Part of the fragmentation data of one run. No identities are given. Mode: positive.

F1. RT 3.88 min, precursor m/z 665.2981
strong (>30%): 665.2986 663.2823
medium (5-30%): 622.0281
weak (<5%): 129.1039 385.0512 355.0450 110.0719 311.0840 333.0558 226.1544 477.9900

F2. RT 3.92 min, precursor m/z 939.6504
strong (>30%): 260.1125 129.1053 373.1977 187.1490 149.0774 104.0554
medium (5-30%): 86.0981 215.1426 939.6557 732.9698 243.1392 201.1281 300.1252 84.0830 668.9200 344.1902 401.1760 229.1239

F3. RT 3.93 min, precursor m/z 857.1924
strong (>30%): 260.1124 129.1049 187.1491 789.9927 104.0552 725.9459 373.1980 149.0776 86.0991 215.1441
medium (5-30%): 790.4978 726.4454 136.0788 201.1278 854.5261 661.4196 401.1762 300.1248

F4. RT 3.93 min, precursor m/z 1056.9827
strong (>30%): 260.1118 373.1995 187.1486
medium (5-30%): 104.0556 129.1060 149.0774 215.1434 86.0988 520.2728 1056.9863 1017.0927 344.1891 871.8491 243.1380 229.1212 401.1731 201.1279 243.0876

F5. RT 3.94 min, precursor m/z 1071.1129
strong (>30%): 260.1129 373.1982
medium (5-30%): 104.0557 129.1050 149.0779 187.1489 401.1812 344.1884 674.9036 86.0977 300.1244 261.1176 243.0832 215.1431 1017.5939 229.1230 619.3346 243.1391

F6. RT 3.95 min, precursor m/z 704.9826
strong (>30%): 129.1040 260.1093 86.0976 187.1461 136.0774
medium (5-30%): 84.0822 104.0543 110.0727 84.0454 102.0559 668.9137 215.1414 70.0663 120.0821 149.0763 186.1254 373.1922 300.1223

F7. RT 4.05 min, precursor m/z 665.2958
strong (>30%): 665.3007
medium (5-30%): 622.0294 663.2830 129.1034 623.0381 86.0984 227.0999
weak (<5%): 159.0941

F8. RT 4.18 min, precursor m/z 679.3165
strong (>30%): 679.3135
weak (<5%): 677.2935 86.0975 129.1028 489.2403 186.1261 622.0226 475.2247

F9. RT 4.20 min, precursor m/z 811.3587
strong (>30%): 811.3568
weak (<5%): 86.0971 120.0822 129.1037 809.3347 184.0735 155.0740 110.0699 808.4939 417.1673 87.0572

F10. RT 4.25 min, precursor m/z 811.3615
strong (>30%): 811.3586
medium (5-30%): 809.3373 129.1029
weak (<5%): 110.0711 70.0655 102.0564 120.0810 136.0755 155.0784 607.2681 622.0378 723.3369 184.0712

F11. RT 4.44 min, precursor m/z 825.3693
strong (>30%): 825.3741
weak (<5%): 86.0982 155.0718 120.0814 129.1016 823.3563 822.4999 84.0815 104.0532 635.2930 605.3464

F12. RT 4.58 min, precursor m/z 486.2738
strong (>30%): 486.2727
medium (5-30%): 203.0509 484.2580 232.1187
weak (<5%): 100.0207 246.1344 135.0632 204.0493 134.0552 293.2104 428.8566

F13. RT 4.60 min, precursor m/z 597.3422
strong (>30%): 597.3414
medium (5-30%): 595.3262 184.0753
weak (<5%): 104.1045 89.0588 155.0664

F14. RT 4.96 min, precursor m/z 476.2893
strong (>30%): 476.2900
medium (5-30%): 474.2698
weak (<5%): 162.0208

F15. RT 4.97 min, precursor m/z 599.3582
strong (>30%): 599.3570
medium (5-30%): 184.0744 597.3444
weak (<5%): 143.0914 133.0846 104.1067

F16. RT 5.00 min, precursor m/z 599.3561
strong (>30%): 599.3575
medium (5-30%): 184.0734 597.2577
weak (<5%): 597.3453

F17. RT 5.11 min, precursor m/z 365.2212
strong (>30%): 365.2195
medium (5-30%): 363.2050 129.0727 282.1865

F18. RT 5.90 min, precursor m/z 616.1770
strong (>30%): 616.1765 557.1620
medium (5-30%): 540.0061 477.9863 558.1656 184.0732 475.9951 614.1758 393.9701 413.9814 558.0115 455.9898
weak (<5%): 331.9502 351.9592 415.9738 311.9460

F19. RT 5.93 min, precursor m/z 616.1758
strong (>30%): 616.1772 540.0063
medium (5-30%): 557.1655 477.9924 475.9903 558.1685 393.9711 558.0112 184.0732 559.1697 413.9848 291.9363 319.1537
weak (<5%): 331.9483

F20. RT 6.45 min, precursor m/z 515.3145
strong (>30%): 459.2475 104.1075
medium (5-30%): 313.2742 146.9820 460.2516 184.0737
weak (<5%): 86.0977 478.3288 459.1544 314.2770 415.2258

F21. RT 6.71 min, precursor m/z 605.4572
strong (>30%): 605.4566
medium (5-30%): 303.2316 131.0857 121.1020 477.3727 184.0737 105.0712 145.1017 175.1488 95.0864 93.0704 201.1630 478.3763 107.0865 183.1175 213.1646 133.1026 119.0859

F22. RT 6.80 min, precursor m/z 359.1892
strong (>30%): 359.1905 341.1797
medium (5-30%): 296.2429 342.2440 342.1803 270.2279 247.0630 265.0747 314.2512 256.2621 236.0669 105.0720 297.2439 254.0806 146.9960 95.0869 229.0643 201.0441

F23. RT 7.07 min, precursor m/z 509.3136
strong (>30%): 509.3134 507.3247
medium (5-30%): 184.0745 367.3185
weak (<5%): 424.2719 506.3567 507.2101 368.3221

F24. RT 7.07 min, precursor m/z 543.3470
strong (>30%): 487.2798
medium (5-30%): 104.1071 341.3066 488.2834 146.9822 184.0736
weak (<5%): 487.1870 342.3087 86.0976 443.2521

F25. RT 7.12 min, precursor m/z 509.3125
strong (>30%): 509.3130
medium (5-30%): 507.2983 367.3210 184.0719
weak (<5%): 341.3042 368.3266 309.2794 133.0847 371.2589

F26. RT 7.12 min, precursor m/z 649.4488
strong (>30%): 184.0739 649.4503
medium (5-30%): 185.0780 646.4048 647.4150
weak (<5%): 341.3047 124.9993 587.2943

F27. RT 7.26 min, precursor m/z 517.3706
strong (>30%): 517.3701
medium (5-30%): 184.0745
weak (<5%): 371.2708

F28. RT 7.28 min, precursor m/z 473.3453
strong (>30%): 473.3452
medium (5-30%): 184.0737

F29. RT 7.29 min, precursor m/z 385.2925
strong (>30%): 385.2938
medium (5-30%): 338.3459 184.0744 322.2536 368.2615
weak (<5%): 216.9806

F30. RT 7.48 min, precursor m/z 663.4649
strong (>30%): 663.4658
medium (5-30%): 184.0743
weak (<5%): 479.3365 341.3112 477.3572 309.2868 481.3545

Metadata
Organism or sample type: Mus musculus
Mass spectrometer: impact
Preparation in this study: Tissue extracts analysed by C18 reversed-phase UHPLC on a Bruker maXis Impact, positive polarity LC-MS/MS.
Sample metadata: treatment: Candida colonization; material: uterus; method: C18 RP-UHPLC positive maXis Impact
Keywords: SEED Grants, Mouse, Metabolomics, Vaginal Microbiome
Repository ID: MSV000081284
